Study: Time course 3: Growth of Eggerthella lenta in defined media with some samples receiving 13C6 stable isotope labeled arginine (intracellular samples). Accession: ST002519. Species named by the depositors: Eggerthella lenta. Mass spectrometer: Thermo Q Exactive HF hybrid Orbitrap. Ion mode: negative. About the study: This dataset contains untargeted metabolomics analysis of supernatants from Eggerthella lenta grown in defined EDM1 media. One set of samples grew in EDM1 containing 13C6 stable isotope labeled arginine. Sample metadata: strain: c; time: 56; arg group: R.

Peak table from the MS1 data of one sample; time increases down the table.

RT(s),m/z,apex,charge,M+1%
64,265.851,5.2e4,-,-
64,217.866,5.2e4,-,-
64,119.908,3.8e4,-,-
64,207.837,3.1e4,-,-
64,267.848,2.5e4,-,-
64,116.953,2.3e4,-,-
64,136.910,2.2e4,-,-
64,125.873,1.7e4,-,-
64,164.897,1.4e4,-,-
64,63.962,1.2e4,-,-
65,212.017,6.0e4,-,-
65,165.895,3.4e4,-,-
65,221.875,3.3e4,-,-
65,210.077,3.2e4,-,-
65,147.927,2.8e4,-,-
65,223.872,2.3e4,-,-
65,124.955,1.8e4,-,-
65,203.104,1.8e4,-,-
65,177.903,1.7e4,-,-
66,407.169,1.3e5,-,-
66,423.164,9.2e4,-,-
66,239.129,8.6e4,-,-
67,143.914,1.2e5,-,-
67,233.890,1.2e5,-,-
67,238.875,9.7e4,-,-
67,182.875,6.7e4,-,-
67,297.925,5.8e4,-,-
67,99.009,5.4e4,-,-
67,102.932,5.1e4,-,-
67,121.913,5.1e4,-,-
67,103.040,4.4e4,-,-
67,184.891,4.4e4,-,-
67,377.034,4.1e4,-,-
67,141.001,3.8e4,-,-
67,122.025,3.0e4,-,-
67,136.040,3.0e4,-,-
67,110.025,2.3e4,-,-
67,108.046,2.0e4,-,-
67,201.933,1.6e4,-,-
67,261.865,1.2e5,-,-
67,233.874,1.2e5,-,-
67,297.153,1.0e5,-,-
67,228.846,9.5e4,-,-
67,308.859,8.2e4,-,-
67,203.906,7.9e4,-,-
67,230.843,6.1e4,-,-
67,242.914,5.6e4,-,-
67,307.906,5.3e4,-,-
67,271.894,5.2e4,-,-
67,284.899,4.8e4,-,-
67,293.885,4.3e4,-,-
67,236.886,3.8e4,-,-
67,401.886,3.5e4,-,-
67,366.873,3.5e4,-,-
67,100.961,3.4e4,-,-
67,220.896,3.0e4,-,-
67,353.896,2.6e4,-,-
67,239.919,2.5e4,-,-
67,214.081,2.2e4,-,-
68,293.005,1.3e5,-,-
68,280.825,1.3e5,-,-
68,210.060,1.2e5,-,-
68,87.009,1.2e5,-,-
68,192.067,1.1e5,-,-
68,225.017,9.7e4,-,-
68,283.856,9.1e4,-,-
68,411.855,9.0e4,-,-
68,358.842,8.7e4,-,-
68,115.040,8.2e4,-,-
68,186.002,8.1e4,-,-
68,183.848,8.0e4,-,-
68,351.844,7.6e4,-,-
68,245.836,7.0e4,-,-
68,75.009,6.9e4,-,-
68,222.811,6.8e4,-,-
68,361.873,5.9e4,-,-
68,396.891,5.5e4,3,62
68,285.853,5.4e4,-,-
68,353.840,5.3e4,-,-
68,129.019,5.2e4,-,-
68,202.998,5.2e4,-,-
68,233.882,5.1e4,-,-
68,119.035,5.1e4,-,-
68,393.894,4.7e4,-,-
68,343.868,4.6e4,-,-
68,123.009,4.6e4,-,-
68,141.031,4.5e4,-,-
68,131.071,4.5e4,-,-
68,239.887,4.3e4,-,-
68,73.030,4.0e4,-,-
68,119.054,3.9e4,-,-
68,133.067,3.8e4,-,-
68,295.879,3.7e4,-,-
68,131.944,3.3e4,-,-
68,118.030,3.3e4,-,-
68,148.044,3.0e4,-,-
68,263.862,3.0e4,-,-
68,430.863,3.0e4,-,-
68,146.046,2.9e4,-,-
68,288.858,2.8e4,-,-
